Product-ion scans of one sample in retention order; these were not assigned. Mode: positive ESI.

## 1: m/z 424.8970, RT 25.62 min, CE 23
363.034 999
96.931 900
77.875 864
322.797 821
403.106 799
121.010 794
142.953 773
90.083 750

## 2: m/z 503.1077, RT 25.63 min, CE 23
415.037 999
299.062 980
167.056 619
359.028 409
281.051 348
230.737 327
92.035 321
503.106 315
65.955 311
58.035 284

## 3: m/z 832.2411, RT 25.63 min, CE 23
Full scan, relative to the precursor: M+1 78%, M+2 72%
355.071 999
299.062 300
239.095 291
202.089 185
429.091 136
415.038 136
503.112 133
221.085 123
449.900 100
281.052 100

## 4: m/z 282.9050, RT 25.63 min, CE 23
164.152 999
157.029 953
207.129 938
133.881 924
188.082 893
56.081 850
113.857 820

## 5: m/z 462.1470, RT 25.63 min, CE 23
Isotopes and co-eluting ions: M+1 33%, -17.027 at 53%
79.609 999
67.442 983
138.055 977
309.785 961
91.251 942
78.338 939
161.456 896

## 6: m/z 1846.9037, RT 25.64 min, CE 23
1665.462 999
1019.179 959
385.594 891
943.817 888
1830.768 856
1075.284 831
656.300 821
1195.376 815
233.201 810
426.655 793

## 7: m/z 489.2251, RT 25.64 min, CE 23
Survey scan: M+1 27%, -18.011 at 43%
489.225 999
312.238 74
220.179 71
321.253 67
274.035 67
95.954 66

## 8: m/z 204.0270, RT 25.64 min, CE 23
204.027 999
59.290 139
92.295 131
154.781 127
51.965 125
62.436 123
47.725 122
136.582 120

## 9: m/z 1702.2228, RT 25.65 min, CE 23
202.066 999
338.434 913
882.042 643

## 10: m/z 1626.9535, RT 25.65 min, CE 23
444.863 999
386.927 917
186.340 799
548.935 781
578.053 779
1605.694 776
879.574 776
269.433 757
280.404 753
183.680 740

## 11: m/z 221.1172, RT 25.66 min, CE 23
221.117 999
90.977 182
69.901 59
138.085 51
132.943 47

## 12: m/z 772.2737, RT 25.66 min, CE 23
708.459 999
436.221 960
334.231 871
522.555 841
493.442 828
298.309 821
107.967 787
698.619 748
186.811 728
132.090 718

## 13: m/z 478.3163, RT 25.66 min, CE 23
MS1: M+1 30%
323.286 999
447.891 939
256.180 908
317.304 908
382.853 902
149.902 894

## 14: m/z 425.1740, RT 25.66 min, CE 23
425.175 999
124.526 279
305.452 277
92.589 274
119.220 273
55.436 270
276.307 250
91.609 243
78.528 215

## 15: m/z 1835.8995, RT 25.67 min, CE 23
203.085 999
363.355 219
1613.099 207
193.204 186
595.794 179

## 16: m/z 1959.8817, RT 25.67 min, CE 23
1423.887 999
883.456 930
731.932 896
371.603 890
432.993 811
157.959 749

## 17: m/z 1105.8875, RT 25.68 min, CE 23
728.900 999
301.835 976
349.711 974

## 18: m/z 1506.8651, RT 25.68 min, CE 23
1437.465 999
614.057 959
813.859 916
933.547 908
444.708 875
1085.197 870
298.128 849
859.866 844
753.624 832
595.674 815

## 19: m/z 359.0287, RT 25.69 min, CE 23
70.924 999
140.919 814
90.018 731

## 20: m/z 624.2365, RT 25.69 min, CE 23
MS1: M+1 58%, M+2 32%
69.933 999
373.709 942
613.010 890
207.120 852
599.717 811
504.696 796
381.937 782
182.059 768

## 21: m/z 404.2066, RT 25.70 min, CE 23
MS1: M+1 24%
61.970 999
100.922 999
57.899 983
404.207 947
160.842 939
280.953 926
113.127 817

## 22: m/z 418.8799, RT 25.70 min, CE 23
255.050 999
64.075 934
81.966 885
175.992 859

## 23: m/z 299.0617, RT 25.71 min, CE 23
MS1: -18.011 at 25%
299.062 999
54.013 674
60.986 619
70.901 605
62.972 577
59.024 562

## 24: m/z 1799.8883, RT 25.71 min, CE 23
832.230 999
583.008 871
765.447 867
185.239 808
274.804 788
362.742 758

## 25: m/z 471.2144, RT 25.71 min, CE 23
471.213 999
68.448 196
372.708 194
50.568 188
239.625 188
59.137 186
66.955 185
62.259 184
114.356 179
63.589 174

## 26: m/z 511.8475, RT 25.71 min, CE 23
119.894 999
111.142 976
71.090 967
120.933 908
286.301 908
260.820 867
122.119 866
176.084 862

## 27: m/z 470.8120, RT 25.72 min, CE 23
203.085 999
64.165 235
56.259 224
133.744 212
64.673 197
54.900 196

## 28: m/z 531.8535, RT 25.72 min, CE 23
524.327 999
74.031 936
140.824 925

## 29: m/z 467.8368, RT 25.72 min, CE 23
399.652 999
452.843 921
342.956 889
429.525 874
171.150 854
242.246 851
355.413 850
184.113 806
57.907 794

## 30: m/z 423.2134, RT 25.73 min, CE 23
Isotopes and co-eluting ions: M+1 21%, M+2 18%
423.215 999
137.930 104
198.085 100
111.025 96

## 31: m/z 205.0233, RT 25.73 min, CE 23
205.023 999
88.978 209
197.056 131
48.986 106
61.078 106
57.078 103
46.048 100
56.928 98

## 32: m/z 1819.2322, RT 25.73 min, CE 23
1683.143 999
190.695 901
265.252 885
185.816 848
254.801 838
197.641 805

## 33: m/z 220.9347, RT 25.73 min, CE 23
90.977 999
68.006 247
64.096 224
101.862 188

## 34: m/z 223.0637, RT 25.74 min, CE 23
223.064 999
52.019 206
121.059 187
133.889 185
80.005 184
71.920 178
50.932 171
105.024 171

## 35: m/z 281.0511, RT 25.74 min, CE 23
281.052 999
247.742 334
131.014 322
121.051 292
92.860 283
87.107 272

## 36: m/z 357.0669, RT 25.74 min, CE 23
357.068 999
287.007 160
342.175 79
319.298 78
332.656 75
261.893 74

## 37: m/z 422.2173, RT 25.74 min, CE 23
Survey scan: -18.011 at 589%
317.799 999
275.796 981
337.798 959
384.962 959
67.939 897
52.963 863

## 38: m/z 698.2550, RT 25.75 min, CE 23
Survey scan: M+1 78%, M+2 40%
369.123 999
295.104 834
239.095 719
221.085 629
336.681 449
631.078 430
90.933 403
137.175 390
214.272 386
103.020 370

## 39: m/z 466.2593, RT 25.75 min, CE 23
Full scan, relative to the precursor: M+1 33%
202.066 999
142.856 519
260.179 492
156.965 478
191.003 455
54.030 454
265.742 445
248.271 439
69.032 411

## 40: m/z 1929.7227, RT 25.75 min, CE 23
667.359 999
1695.821 916
1813.880 863
806.540 853
1183.870 843
554.529 727
294.767 708
347.360 705
469.290 698
251.848 646

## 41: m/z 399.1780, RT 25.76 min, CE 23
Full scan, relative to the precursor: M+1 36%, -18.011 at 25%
399.178 999
206.041 35
341.683 29
164.050 29
359.975 28
305.154 28
67.940 28
262.329 27
281.108 23

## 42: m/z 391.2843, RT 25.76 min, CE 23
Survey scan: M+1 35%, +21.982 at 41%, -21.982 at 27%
88.978 999
64.061 817
78.021 794
292.047 783
67.075 749

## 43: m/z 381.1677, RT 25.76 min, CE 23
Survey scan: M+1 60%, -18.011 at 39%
381.167 999
312.861 138
54.007 67
182.863 66

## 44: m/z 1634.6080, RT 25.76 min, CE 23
292.406 999
303.649 930
457.472 919
587.766 913
167.718 912
248.264 907
413.350 906
457.958 899
189.530 873
184.288 857

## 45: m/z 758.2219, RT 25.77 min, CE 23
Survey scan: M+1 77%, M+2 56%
299.061 999
429.089 661
503.107 635
355.070 457
415.037 345
359.028 307
281.051 255
239.094 209
221.084 113
167.056 111

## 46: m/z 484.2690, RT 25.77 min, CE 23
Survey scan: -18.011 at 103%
484.275 999
231.810 527
209.773 493
108.975 459
51.985 455
59.984 451

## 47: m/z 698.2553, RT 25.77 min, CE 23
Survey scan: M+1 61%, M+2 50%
456.450 999
666.658 965
87.966 962
185.825 885
285.109 836
301.170 831
616.783 788
86.028 773
189.906 770

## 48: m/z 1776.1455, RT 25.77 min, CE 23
474.612 999
184.445 909
1187.889 908
317.721 901
935.826 846
978.217 841
1762.573 834
216.532 794
431.902 794
366.075 788

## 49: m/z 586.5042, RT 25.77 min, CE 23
569.421 999
278.233 961
228.113 944
451.983 878
155.023 837
208.986 835
117.938 832
173.135 778
337.408 756

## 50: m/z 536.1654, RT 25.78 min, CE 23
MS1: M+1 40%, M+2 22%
299.061 999
503.106 500
415.035 342
281.052 244
67.893 231
83.892 214
369.160 207
241.161 198
108.037 195

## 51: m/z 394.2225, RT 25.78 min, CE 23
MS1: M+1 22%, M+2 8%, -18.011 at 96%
88.978 999
56.323 842
85.159 808
58.292 807
118.310 799
216.652 788
212.691 768
109.953 767
188.520 708
52.608 698

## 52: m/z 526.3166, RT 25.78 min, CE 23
159.822 999
96.866 962
60.900 938
372.202 908

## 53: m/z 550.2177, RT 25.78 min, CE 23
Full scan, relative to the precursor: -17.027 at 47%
419.440 999
142.029 990
201.137 983
125.911 973
164.006 968
233.118 903
127.085 893
91.035 884
502.227 879
472.267 873

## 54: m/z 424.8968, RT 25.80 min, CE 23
211.836 999
78.001 993
148.104 949
53.981 934
229.249 910

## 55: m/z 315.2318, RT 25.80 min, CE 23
187.377 999
101.490 971
214.381 922
165.393 918
51.459 895
86.227 894
66.446 857
72.663 843
93.347 787

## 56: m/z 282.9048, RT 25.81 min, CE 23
203.086 999
256.793 217
263.119 209
232.929 202

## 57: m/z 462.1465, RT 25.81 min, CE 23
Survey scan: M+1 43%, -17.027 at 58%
312.818 999
192.112 903
113.934 864
155.855 838
308.386 834
83.938 809

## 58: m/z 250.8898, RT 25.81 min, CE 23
135.080 999
60.069 507

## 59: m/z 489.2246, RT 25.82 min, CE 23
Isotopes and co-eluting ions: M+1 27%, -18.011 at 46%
489.224 999
376.051 96
73.999 92
433.780 91
63.959 90
361.707 90
433.323 89
207.177 87
461.360 87
322.265 83

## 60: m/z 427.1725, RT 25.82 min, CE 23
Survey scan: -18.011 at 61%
427.171 999
88.978 218
228.002 208
236.092 197
300.697 195
136.178 182
112.036 172
280.989 167
270.780 166

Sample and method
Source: Homo sapiens
Instrument: Thermo Orbitrap Exploris 240
Study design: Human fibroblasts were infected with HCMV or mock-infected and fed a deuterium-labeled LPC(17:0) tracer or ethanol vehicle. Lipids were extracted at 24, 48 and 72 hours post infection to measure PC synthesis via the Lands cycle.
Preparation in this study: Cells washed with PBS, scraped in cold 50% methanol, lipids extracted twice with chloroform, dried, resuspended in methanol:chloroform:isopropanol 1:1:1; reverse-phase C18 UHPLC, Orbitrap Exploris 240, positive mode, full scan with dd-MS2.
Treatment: HCMV infection (TB40/E-GFP)
Strain: HFF-hTERT fibroblasts
Material: cultured fibroblast cells
Time: 72 hours post infection
Data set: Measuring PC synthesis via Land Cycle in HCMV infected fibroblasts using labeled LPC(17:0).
